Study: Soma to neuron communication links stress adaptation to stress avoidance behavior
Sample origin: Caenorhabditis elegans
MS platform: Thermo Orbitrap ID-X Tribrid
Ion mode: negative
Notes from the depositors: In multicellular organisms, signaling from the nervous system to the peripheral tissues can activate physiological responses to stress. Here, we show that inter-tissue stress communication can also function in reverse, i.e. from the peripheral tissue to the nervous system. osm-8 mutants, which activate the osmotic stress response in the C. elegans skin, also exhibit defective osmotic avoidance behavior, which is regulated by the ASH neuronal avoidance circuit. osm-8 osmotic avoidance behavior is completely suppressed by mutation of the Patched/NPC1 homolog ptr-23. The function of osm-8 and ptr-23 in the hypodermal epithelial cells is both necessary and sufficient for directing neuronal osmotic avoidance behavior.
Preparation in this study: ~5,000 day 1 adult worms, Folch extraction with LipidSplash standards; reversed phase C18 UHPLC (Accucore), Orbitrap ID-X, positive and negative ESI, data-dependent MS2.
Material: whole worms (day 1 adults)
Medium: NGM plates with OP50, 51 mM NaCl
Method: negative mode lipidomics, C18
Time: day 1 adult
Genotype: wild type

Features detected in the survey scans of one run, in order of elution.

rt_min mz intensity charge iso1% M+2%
1.19 332.1431 9.1e4 - - -
1.19 339.2173 9.0e4 - - -
1.19 531.2810 8.8e4 - - -
1.19 431.2648 8.7e4 - - -
1.19 551.2709 8.7e4 - - -
1.19 335.1711 8.7e4 - - -
1.19 525.2556 8.7e4 - - -
1.19 471.2232 8.7e4 - - -
1.19 443.3010 8.5e4 - - -
1.19 479.2496 8.5e4 - - -
1.19 275.1650 8.1e4 - - -
1.19 523.2756 8.0e4 - - -
1.19 435.2601 7.7e4 - - -
1.19 387.2385 7.6e4 - - -
1.19 517.2285 7.6e4 - - -
1.19 529.2652 7.4e4 - - -
1.19 463.2550 7.3e4 - - -
1.19 307.1913 7.1e4 - - -
1.19 477.3063 7.0e4 - - -
1.19 314.2417 6.9e4 - - -
1.19 434.2106 6.6e4 - - -
1.19 451.2549 6.6e4 - - -
1.19 399.9796 5.9e4 - - -
1.21 275.1499 2.6e5 - - -
1.21 448.2466 2.6e5 - - -
1.21 293.0867 2.4e5 - - -
1.21 431.1836 2.2e5 - - -
1.21 379.1971 2.0e5 - - -
1.21 492.2729 1.9e5 - - -
1.21 660.3150 1.8e5 - - -
1.21 291.0909 1.8e5 - - -
1.21 327.1812 1.7e5 - - -
1.21 419.1920 1.6e5 - - -
1.21 489.2698 1.5e5 - - -
1.21 315.1811 1.5e5 - - -
1.21 489.2339 1.4e5 - - -
1.21 395.1918 1.4e5 - - -
1.21 476.1921 1.3e5 1 48 -
1.21 317.9766 1.3e5 - - -
1.21 451.0222 1.3e5 - - -
1.21 427.2336 1.2e5 - - -
1.21 457.2071 1.2e5 - - -
1.21 325.2019 1.1e5 - - -
1.21 299.2226 1.1e5 - - -
1.21 383.2800 1.1e5 - - -
1.21 311.1686 1.1e5 - - -
1.21 445.2803 1.0e5 - - -
1.21 439.1102 1.0e5 - - -
1.21 374.1897 9.3e4 - - -
1.21 287.2226 9.2e4 - - -
1.21 447.2596 8.7e4 - - -
1.21 415.2696 8.5e4 - - -
1.21 563.3072 8.3e4 - - -
1.21 393.2127 8.0e4 - - -
1.21 454.1926 8.0e4 - - -
1.21 669.4369 7.9e4 - - -
1.21 441.2854 7.5e4 - - -
1.21 289.0928 7.1e4 - - -
1.21 559.3125 5.8e4 - - -
1.21 300.1532 5.7e4 - - -
1.21 416.2001 5.6e4 - - -
1.21 423.2232 5.5e4 - - -
1.24 448.1739 3.8e5 - - -
1.24 371.0472 2.4e5 - - -
1.24 421.1550 2.0e5 - - -
1.24 309.1016 1.2e5 - - -
1.24 309.2070 1.1e5 - - -
1.24 451.2185 9.3e4 - - -
1.24 318.1638 8.3e4 - - -
1.24 428.2074 7.9e4 - - -
1.24 274.1012 7.0e4 - - -
1.24 385.1499 6.8e4 - - -
1.24 316.1481 6.2e4 - - -
1.24 337.1865 6.2e4 - - -
1.24 529.3018 5.9e4 - - -
1.26 325.1479 1.2e5 - - -
1.26 528.2296 5.1e4 - - -
1.31 368.0882 2.4e5 - - -
1.31 514.0177 5.2e4 - - -
1.31 499.1711 4.6e4 - - -
1.34 413.1965 2.0e5 1 26 -
1.34 448.0949 1.3e5 1 37 -
1.34 294.1238 1.2e5 - - -
1.34 447.0633 9.6e4 - - -
1.34 279.1090 7.8e4 - - -
1.34 499.0921 7.2e4 - - -
1.36 498.2623 3.4e5 1 28 -
1.36 424.2468 9.0e4 - - -
1.41 267.1964 1.1e5 - - -
1.44 474.2623 2.3e5 1 27 -
1.44 421.0760 6.6e4 - - -
1.44 531.1571 5.6e4 - - -
1.47 359.0472 3.6e5 1 17 15
1.49 313.0783 2.6e5 - - -
1.49 467.2432 1.6e5 1 28 -
1.49 297.0470 1.2e5 - - -
1.49 547.0769 1.0e5 - - -
1.49 315.0755 4.4e4 - - -
1.52 293.1393 3.1e5 1 19 -
1.52 574.3148 1.0e5 1 26 -
